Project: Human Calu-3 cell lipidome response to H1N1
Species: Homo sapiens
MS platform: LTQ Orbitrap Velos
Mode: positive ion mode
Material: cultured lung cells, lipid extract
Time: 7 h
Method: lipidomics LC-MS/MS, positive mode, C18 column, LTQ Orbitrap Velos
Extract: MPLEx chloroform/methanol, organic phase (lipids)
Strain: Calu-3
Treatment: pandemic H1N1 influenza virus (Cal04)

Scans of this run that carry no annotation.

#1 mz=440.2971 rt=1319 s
m/z,Intensität [%]
266.280,66.65
267.284,39.09
268.287,100.00
284.291,20.18
285.294,12.79
286.297,37.77
366.262,14.14
422.287,21.07
440.298,14.88

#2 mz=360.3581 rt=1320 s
m/z,Intensität [%]
119.084,62.06
136.110,3.89
240.265,20.17
242.281,3.16
360.358,100.00

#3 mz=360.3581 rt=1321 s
m/z,Intensität [%]
119.003,17.03
136.043,1.30
240.161,31.32
242.242,6.58
360.362,100.00

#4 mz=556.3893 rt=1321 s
m/z,Intensität [%]
104.106,100.00
184.071,37.48
556.389,12.32

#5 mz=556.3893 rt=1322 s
m/z,Intensität [%]
184.019,10.72
229.108,14.40
283.231,37.87
371.184,11.79
411.372,8.76
415.319,50.15
494.315,14.09
496.313,47.63
497.327,27.42
498.327,19.41
518.285,8.08
538.395,90.09
539.485,100.00
547.754,21.81

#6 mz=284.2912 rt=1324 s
m/z,Intensität [%]
134.044,8.22
140.947,6.50
170.025,7.62
199.893,6.36
224.180,8.92
225.158,10.95
238.163,9.46
239.298,10.96
240.235,28.12
248.262,13.15
252.183,7.13
265.312,9.38
266.246,100.00
267.194,22.36

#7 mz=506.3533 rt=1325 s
m/z,Intensität [%]
104.106,32.57
124.998,2.81
181.023,7.93
184.071,10.98
240.096,12.15
365.300,3.79
506.353,100.00

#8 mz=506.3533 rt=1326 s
m/z,Intensität [%]
104.086,6.43
181.008,9.84
184.030,4.93
240.047,20.04
365.275,44.92
447.327,6.72
488.300,100.00

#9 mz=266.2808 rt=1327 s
m/z,Intensität [%]
157.066,16.74
164.080,10.54
183.161,9.79
184.140,12.30
195.125,11.83
205.103,25.29
222.142,9.06
222.965,7.62
230.201,6.28
233.096,14.21
248.211,100.00
249.130,76.61
250.147,9.67
251.016,6.05

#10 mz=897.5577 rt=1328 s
m/z,Intensität [%]
417.257,10.86
460.374,77.98
583.367,100.00
614.357,63.48
690.538,8.04
700.458,9.46
735.892,7.34
799.537,16.83
805.695,25.37
836.587,73.54
838.601,20.63
853.769,7.54
854.609,16.44
879.677,18.15

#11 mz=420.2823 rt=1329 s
m/z,Intensität [%]
171.099,25.98
266.276,70.17
267.268,24.15
402.326,8.20
403.268,100.00

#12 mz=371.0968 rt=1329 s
m/z,Intensität [%]
116.966,22.90
195.033,100.00
266.996,11.29
268.946,7.11
285.006,78.27
299.058,4.39
310.992,6.63
329.002,5.06
355.065,43.92

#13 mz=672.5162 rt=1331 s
m/z,Intensität [%]
97.100,5.37
111.115,5.11
117.089,12.29
131.068,4.55
133.084,100.00
177.109,28.56
489.348,5.30

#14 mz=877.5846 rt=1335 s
m/z,Intensität [%]
438.194,75.05
439.109,46.24
440.251,32.84
577.870,22.89
739.514,18.09
750.455,11.47
788.635,11.58
790.523,16.31
816.315,19.85
818.804,12.27
819.562,57.32
841.669,28.15
859.523,73.00
877.586,100.00

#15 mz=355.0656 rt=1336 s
m/z,Intensität [%]
266.968,100.00
267.971,4.68
285.050,7.00
336.380,4.49
337.246,13.02
339.044,6.77

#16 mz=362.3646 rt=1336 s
m/z,Intensität [%]
119.084,17.87
120.087,19.10
121.091,4.17
240.265,1.68
241.268,5.76
242.272,4.10
243.284,1.05
362.364,100.00

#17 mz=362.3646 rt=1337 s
m/z,Intensität [%]
119.001,39.60
120.057,47.68
121.044,12.78
240.247,19.46
241.188,100.00
242.284,71.30
243.269,21.35
244.253,22.09
270.152,7.75
288.294,4.84
302.286,6.77
344.240,20.96
345.200,6.27

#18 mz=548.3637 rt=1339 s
m/z,Intensität [%]
104.106,50.49
184.071,100.00
461.257,5.60
530.353,8.34
548.362,16.86

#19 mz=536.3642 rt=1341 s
m/z,Intensität [%]
104.106,45.61
149.043,4.86
184.071,100.00
281.047,6.30
299.057,7.65
415.031,4.46
518.352,9.16
536.363,18.14

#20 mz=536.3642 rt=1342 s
m/z,Intensität [%]
184.011,19.82
281.099,4.15
364.219,5.02
475.265,4.84
476.225,8.02
503.090,9.99
518.378,100.00
519.186,23.89

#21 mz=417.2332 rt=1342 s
m/z,Intensität [%]
117.068,4.87
120.964,7.00
147.115,2.55
176.990,51.95
228.999,4.25
283.259,16.99
284.263,8.28
337.267,6.14
399.221,2.41
417.232,100.00

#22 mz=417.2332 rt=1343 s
m/z,Intensität [%]
176.950,19.82
215.152,9.42
223.112,10.53
279.119,14.48
283.187,54.39
284.206,45.07
297.239,10.28
357.088,8.84
360.958,20.03
381.092,16.14
385.385,9.75
399.290,100.00
400.271,11.69
417.233,78.61

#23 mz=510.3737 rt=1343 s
m/z,Intensität [%]
104.106,100.00
105.109,31.54
124.998,6.12
184.071,47.09
185.074,8.75
186.075,6.08
510.376,28.74

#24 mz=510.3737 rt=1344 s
m/z,Intensität [%]
104.126,6.19
105.136,5.17
184.082,22.33
338.307,9.81
450.165,4.86
465.408,5.22
492.356,100.00
493.394,25.10
504.401,7.52

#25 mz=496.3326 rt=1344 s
m/z,Intensität [%]
104.106,44.97
184.070,100.00
478.322,6.83
496.329,18.47

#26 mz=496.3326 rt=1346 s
m/z,Intensität [%]
104.101,4.94
184.008,29.25
438.372,6.77
478.340,100.00
479.447,11.37
496.340,11.68

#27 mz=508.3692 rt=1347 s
m/z,Intensität [%]
104.049,100.00
184.029,11.41
421.265,10.59
431.366,11.72
449.346,13.65
490.457,21.74
491.325,4.17

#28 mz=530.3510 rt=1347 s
m/z,Intensität [%]
104.106,36.21
471.277,100.00
530.351,13.28

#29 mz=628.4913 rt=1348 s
m/z,Intensität [%]
97.100,5.81
111.116,4.02
117.089,10.67
133.084,100.00
177.110,27.34

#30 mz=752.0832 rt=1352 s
m/z,Intensität [%]
104.106,5.17
115.074,48.02
125.058,4.78
143.068,100.00
171.063,22.19
184.070,29.98
647.039,7.73
653.483,4.44

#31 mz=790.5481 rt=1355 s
m/z,Intensität [%]
591.398,6.77
605.653,100.00
607.282,4.67
687.011,8.73
714.671,5.64
729.599,4.60
730.620,4.57
731.534,14.94
732.579,11.03
734.229,4.27
761.045,4.52
773.615,8.90

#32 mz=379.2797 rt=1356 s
m/z,Intensität [%]
119.084,10.28
121.099,13.05
133.099,9.48
161.130,8.50
171.114,8.51
175.146,12.09
185.130,11.69
189.161,21.18
203.176,30.86
245.223,14.23
259.238,18.93
269.222,40.06
287.233,100.00
379.280,45.43

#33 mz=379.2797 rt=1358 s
m/z,Intensität [%]
189.073,4.53
203.139,10.96
269.188,14.39
287.182,100.00
361.239,20.84

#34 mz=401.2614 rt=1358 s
m/z,Intensität [%]
95.084,1.48
111.042,0.83
123.114,0.87
282.275,2.64
283.259,4.21
284.262,1.88
311.290,14.18
312.294,6.63
316.899,1.77
339.816,0.85
361.959,2.88
365.311,1.37
383.325,2.87
401.261,100.00

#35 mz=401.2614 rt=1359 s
m/z,Intensität [%]
239.230,9.84
256.263,8.60
283.297,11.20
284.219,10.52
301.130,6.67
311.383,26.82
312.277,16.42
341.247,17.71
355.390,12.75
359.142,8.69
365.369,28.14
383.253,100.00
389.664,8.29
392.739,6.47

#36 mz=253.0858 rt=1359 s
m/z,Intensität [%]
95.084,25.12
108.925,93.65
109.100,21.36
116.966,75.93
123.115,17.31
126.935,15.06
132.961,32.08
150.953,20.29
168.981,100.00
192.999,14.49
195.033,44.56
196.166,9.91
229.920,53.32
235.201,12.03

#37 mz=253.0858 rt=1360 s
m/z,Intensität [%]
109.126,5.73
141.167,8.46
151.161,7.01
169.074,5.56
175.016,8.06
176.949,7.93
193.136,50.10
195.022,77.54
197.163,6.30
207.159,5.42
211.039,62.99
217.227,13.45
225.281,6.62
235.150,100.00

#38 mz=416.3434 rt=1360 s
m/z,Intensität [%]
147.115,6.07
176.989,16.43
228.999,6.56
283.259,100.00
297.274,27.91
345.972,7.19

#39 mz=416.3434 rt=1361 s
m/z,Intensität [%]
134.169,9.24
176.996,11.16
235.193,5.72
283.207,100.00
283.825,4.44
297.337,48.32
339.199,7.21
358.253,11.47
360.816,5.11
381.351,8.32
398.271,42.94
399.218,28.30
407.707,11.98

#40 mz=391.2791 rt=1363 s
m/z,Intensität [%]
113.097,25.54
148.946,92.14
167.020,20.20
261.132,27.51
279.120,100.00
373.345,11.38

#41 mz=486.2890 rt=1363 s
m/z,Intensität [%]
176.990,15.32
425.237,4.59
430.156,5.02
443.247,100.00
486.285,9.88

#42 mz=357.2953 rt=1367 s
m/z,Intensität [%]
109.100,5.45
115.037,37.21
227.922,25.88
237.917,9.68
267.964,12.62
276.812,4.91
279.952,4.04
282.276,8.11
287.003,15.75
296.291,100.00
316.854,44.07
326.850,11.29

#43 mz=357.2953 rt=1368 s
m/z,Intensität [%]
115.070,29.79
132.985,29.05
159.120,4.71
227.190,18.09
245.170,100.00
267.238,4.91
269.091,7.77
277.124,5.18
282.253,4.69
296.303,51.07
301.214,12.04
339.199,43.38
340.207,12.31
348.724,9.63

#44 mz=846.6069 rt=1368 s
m/z,Intensität [%]
133.084,11.18
184.071,19.82
283.259,100.00

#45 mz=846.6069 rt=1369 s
m/z,Intensität [%]
283.202,38.92
353.141,4.43
415.275,4.81
508.360,4.71
547.458,8.94
605.698,4.91
659.729,5.02
660.650,7.02
661.703,83.79
785.553,11.19
787.877,4.40
803.883,4.99
828.434,19.93
829.554,100.00

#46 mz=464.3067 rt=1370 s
m/z,Intensität [%]
292.296,23.52
293.299,100.00
310.306,10.55
311.309,46.75
391.275,12.40
447.300,21.31

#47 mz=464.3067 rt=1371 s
m/z,Intensität [%]
310.314,22.94
311.339,26.90
446.366,77.25
447.330,100.00

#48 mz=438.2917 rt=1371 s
m/z,Intensität [%]
266.280,100.00
284.291,39.53
364.256,10.55
420.282,18.75
438.292,16.99

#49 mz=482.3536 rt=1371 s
m/z,Intensität [%]
104.106,100.00
184.071,16.83
482.353,39.87

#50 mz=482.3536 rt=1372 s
m/z,Intensität [%]
104.086,100.00
283.181,4.56
421.245,33.03
422.251,6.89
439.356,8.68
464.279,18.38
465.344,32.89

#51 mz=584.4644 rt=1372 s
m/z,Intensität [%]
97.100,5.18
111.115,4.28
117.090,9.81
133.084,100.00
177.110,27.37
219.171,11.98
220.175,9.00

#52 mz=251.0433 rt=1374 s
m/z,Intensität [%]
117.046,15.62
121.151,6.25
123.056,13.16
157.173,5.22
167.029,13.77
175.101,47.00
177.064,5.89
191.106,11.49
193.142,9.31
205.097,11.65
209.201,9.26
215.054,8.91
233.132,100.00
234.162,5.96

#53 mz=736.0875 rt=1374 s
m/z,Intensität [%]
99.043,11.51
99.079,5.56
109.063,18.46
127.074,52.54
155.068,10.28
173.078,4.24
184.071,100.00
185.074,14.18
191.140,5.60
192.144,4.17
617.033,6.54
673.054,65.33

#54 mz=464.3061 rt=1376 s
m/z,Intensität [%]
155.008,4.13
292.296,100.00
310.306,50.20
390.272,13.59
446.297,24.07
464.307,25.37

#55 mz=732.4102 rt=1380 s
m/z,Intensität [%]
135.079,16.09
149.094,8.29
163.146,6.22
165.089,7.84
181.120,7.16
184.071,68.99
191.140,100.00
223.130,21.73

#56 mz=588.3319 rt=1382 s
m/z,Intensität [%]
152.005,29.98
219.171,24.48
241.153,7.70
370.169,54.25
588.332,100.00

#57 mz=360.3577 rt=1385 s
m/z,Intensität [%]
119.084,79.30
240.265,20.87
242.281,3.60
360.358,100.00

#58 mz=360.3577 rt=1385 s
m/z,Intensität [%]
119.107,53.16
240.220,100.00
242.239,29.50
300.134,4.35
342.273,6.97

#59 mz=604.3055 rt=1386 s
m/z,Intensität [%]
135.093,30.26
265.287,85.87
300.111,49.05
321.338,39.09
324.295,44.33
386.082,95.20
470.175,95.15
471.697,62.20
484.283,58.99
499.471,31.58
527.405,39.51
548.215,58.67
585.519,100.00
586.283,31.63

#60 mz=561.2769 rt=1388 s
m/z,Intensität [%]
346.275,13.38
391.183,14.05
415.308,14.08
487.228,19.13
493.873,26.64
501.257,39.62
503.241,28.23
503.846,15.29
515.052,18.99
525.383,23.09
542.647,37.89
543.469,100.00
544.591,22.22
550.987,13.75
